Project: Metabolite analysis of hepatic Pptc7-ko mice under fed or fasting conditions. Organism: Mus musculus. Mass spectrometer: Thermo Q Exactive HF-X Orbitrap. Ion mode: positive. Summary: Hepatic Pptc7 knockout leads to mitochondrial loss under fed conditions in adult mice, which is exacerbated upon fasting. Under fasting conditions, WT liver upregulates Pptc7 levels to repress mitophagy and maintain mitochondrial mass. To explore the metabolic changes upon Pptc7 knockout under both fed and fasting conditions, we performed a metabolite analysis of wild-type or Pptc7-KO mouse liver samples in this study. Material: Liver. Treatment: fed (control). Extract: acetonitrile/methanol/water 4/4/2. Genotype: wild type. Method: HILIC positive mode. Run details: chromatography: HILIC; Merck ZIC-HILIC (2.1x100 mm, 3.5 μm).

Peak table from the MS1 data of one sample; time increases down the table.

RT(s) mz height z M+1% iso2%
1451 123.7492 5.7e5 - - -
1451 123.0076 4.1e5 - - -
1451 123.1503 3.4e5 - - -
1451 124.1588 2.9e5 - - -
1451 124.1789 2.5e5 - - -
1451 147.0664 2.3e5 - - -
1453 83.0609 1.8e6 - - -
1453 123.0551 4.8e5 - - -
1453 188.0931 2.2e5 - - -
1453 123.1678 1.4e6 - - -
1453 124.1765 1.1e6 - - -
1453 82.1013 5.0e5 - - -
1455 83.0609 1.2e6 - - -
1455 126.0939 6.2e5 - - -
1456 115.0758 4.9e5 - - -
1458 125.0842 2.9e6 - - -
1458 123.0075 5.3e5 - - -
1458 124.0143 4.1e5 - - -
1458 123.1169 3.2e5 - - -
1458 124.1590 2.7e5 - - -
1459 97.0765 8.2e5 - - -
1459 123.0556 4.8e5 - - -
1460 68.0501 2.1e6 - - -
1460 83.0609 1.8e6 - - -
1460 79.0297 1.6e6 - - -
1460 96.0687 7.3e5 - - -
1462 125.0860 4.4e5 - - -
1463 100.0398 1.3e6 - - -
1463 84.0562 8.9e5 - - -
1466 122.9905 1.8e6 - - -
1466 123.9971 1.2e6 - - -
1466 124.1761 7.5e5 - - -
1466 82.0048 6.6e5 - - -
1466 123.0553 4.8e5 - - -
1468 99.0557 2.7e6 - - -
1468 122.7453 6.5e5 - - -
1468 124.4261 4.9e5 - - -
1468 125.0841 2.9e6 - - -
1468 123.4144 6.3e5 - - -
1469 100.0397 1.4e6 - - -
1469 123.1692 9.0e5 - - -
1469 82.1019 3.2e5 - - -
1470 124.1124 2.5e5 - - -
1471 98.0479 2.9e6 - - -
1471 123.1676 1.5e6 - - -
1471 124.1772 9.9e5 - - -
1471 147.0663 2.3e5 - - -
1472 84.0562 9.5e5 - - -
1472 97.0654 2.3e5 - - -
1473 123.0555 4.6e5 - - -
1473 123.1044 3.0e5 - - -
1473 137.0594 2.4e5 - - -
1475 125.0841 2.4e6 - - -
1475 123.1675 1.5e6 - - -
1476 100.0398 1.5e6 - - -
1477 125.0841 2.6e6 - - -
1477 98.0479 2.4e6 - - -
1477 83.0609 1.1e6 - - -
1480 84.0562 1.0e6 - - -
1482 99.0558 2.8e6 - - -
1482 83.0609 1.2e6 - - -
1482 97.0766 7.2e5 - - -
1483 98.0480 3.1e6 - - -
1483 84.0562 7.3e5 - - -
1483 124.1786 4.1e5 - - -
1484 125.0842 2.9e6 - - -
1484 100.0636 9.9e5 - - -
1484 126.0939 5.5e5 - - -
1488 123.0557 4.1e5 - - -
1488 124.1127 2.3e5 - - -
1489 83.0609 8.0e5 - - -
1489 122.9919 1.3e6 - - -
1489 123.1695 1.2e6 - - -
1489 123.0075 5.2e5 - - -
1489 82.1022 4.1e5 - - -
1489 124.0142 3.5e5 - - -
1490 84.0562 8.5e5 - - -
1491 100.0397 1.4e6 - - -
1495 83.0609 8.6e5 - - -
1495 98.0479 2.5e6 - - -
1495 68.0502 2.3e6 - - -
1495 100.0397 1.8e6 - - -
1497 124.1787 3.3e5 - - -
